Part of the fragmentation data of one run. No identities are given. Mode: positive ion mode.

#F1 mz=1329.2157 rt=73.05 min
1317.4790 15
1312.6475 16
1311.5819 100
1297.5853 21
1293.7736 20
1285.6559 18
1269.5167 23
1264.1267 17
1226.8040 16
796.9240 16
768.9351 24
767.8717 10
744.9291 28
741.7407 12
738.8630 22
726.7751 18
723.6724 16
722.7388 21
692.9470 42
637.9976 18
622.8264 15
590.9508 10

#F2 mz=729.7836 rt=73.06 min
712.8997 7
711.9111 100
710.9728 9
673.9039 8
671.7983 7
659.8556 8
645.9006 11
631.7079 7
617.8536 7
603.7034 7
589.8770 7
575.7953 6
561.8248 10
547.6769 8
533.6016 5
519.7155 6
505.7009 6
477.5636 6
391.3633 19
390.3517 19
351.4242 7
165.1843 6

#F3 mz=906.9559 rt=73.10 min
889.9948 26
888.9442 20
872.1057 7
856.1685 4
842.0963 9
824.1083 5
663.7574 17
661.7536 11
635.7166 43
633.6609 26
607.6703 57
606.6045 6
605.6626 100
604.8657 5
579.7278 12
577.6102 18
549.5388 7
521.5090 13
493.5362 6

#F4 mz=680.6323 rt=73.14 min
661.7442 18
646.2930 9
590.6620 20
584.4284 9
520.5808 37
492.5499 89
430.2628 10
412.4135 10
373.9152 9
367.4096 23
366.4091 22
358.3945 18
357.3915 100
356.3888 68
352.3932 17
344.3513 14
340.3857 14
339.3815 37
338.3774 45
296.3287 13
282.3159 17
184.0723 20

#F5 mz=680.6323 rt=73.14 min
663.7501 32
662.8318 61
661.9469 26
624.7632 9
620.7987 7
606.7922 5
590.8875 33
576.8013 5
548.6963 4
521.7255 11
520.7784 21
492.6655 42
369.4278 100
368.7978 5

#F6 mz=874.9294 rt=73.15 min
858.0309 25
857.0786 16
840.0365 100
822.0184 12
801.0944 4
618.7344 9
603.6746 5
592.6859 8
590.7544 4
575.5755 10
564.6368 9
563.7184 4

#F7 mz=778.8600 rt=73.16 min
761.9557 100
761.0272 29
743.9467 14

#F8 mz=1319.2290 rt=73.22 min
1310.9700 13
1302.5884 100
1301.5283 21
1284.5680 33
1278.8208 13
1262.4270 30
1261.3153 43
1257.6405 22
1242.6591 10
1216.4285 12
1204.3885 13
1130.3809 12
1128.2966 9
1032.0614 14
869.9512 17
836.9465 9
787.8928 11
759.9528 13
743.8600 12
713.7425 11
650.6577 14
593.6673 14

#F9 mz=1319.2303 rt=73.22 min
1302.5375 15
1301.6548 100
1300.4629 27
1285.8046 10
1283.4390 20
1278.2130 15
1277.3125 16
1265.3169 19
1261.8583 23
1260.2698 11
1094.6656 11
1080.5577 10
1063.2969 16
1008.4901 11
980.9530 10
768.7990 11
716.9764 13
715.9181 17
706.8177 15
680.9388 10
558.6974 10
420.4338 13

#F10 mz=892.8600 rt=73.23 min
876.1185 15
875.1216 100
874.4877 9
858.1068 15
857.1760 16
837.9662 5
621.6165 4
593.7504 8
592.7261 7
591.6050 18
565.7443 16
564.6755 5
563.6094 5
537.6459 5

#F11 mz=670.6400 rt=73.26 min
654.7986 6
653.8022 17
652.5920 76
635.6331 10
634.8045 5
625.7065 5
624.8571 4
612.6293 8
610.8439 8
609.6206 6
553.7754 52
552.8645 13
488.8387 7
476.5293 6
458.4103 4
372.3622 10
371.4243 100
369.4438 49
355.4251 4
196.1946 4

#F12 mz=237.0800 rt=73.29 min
237.0828 12
195.0359 100
116.9679 38

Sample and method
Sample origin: Homo sapiens
Acquired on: LTQ Orbitrap Velos
Treatment: icMERS-CoV infection
Material: primary human airway epithelial cells
Time: 0 h
Method: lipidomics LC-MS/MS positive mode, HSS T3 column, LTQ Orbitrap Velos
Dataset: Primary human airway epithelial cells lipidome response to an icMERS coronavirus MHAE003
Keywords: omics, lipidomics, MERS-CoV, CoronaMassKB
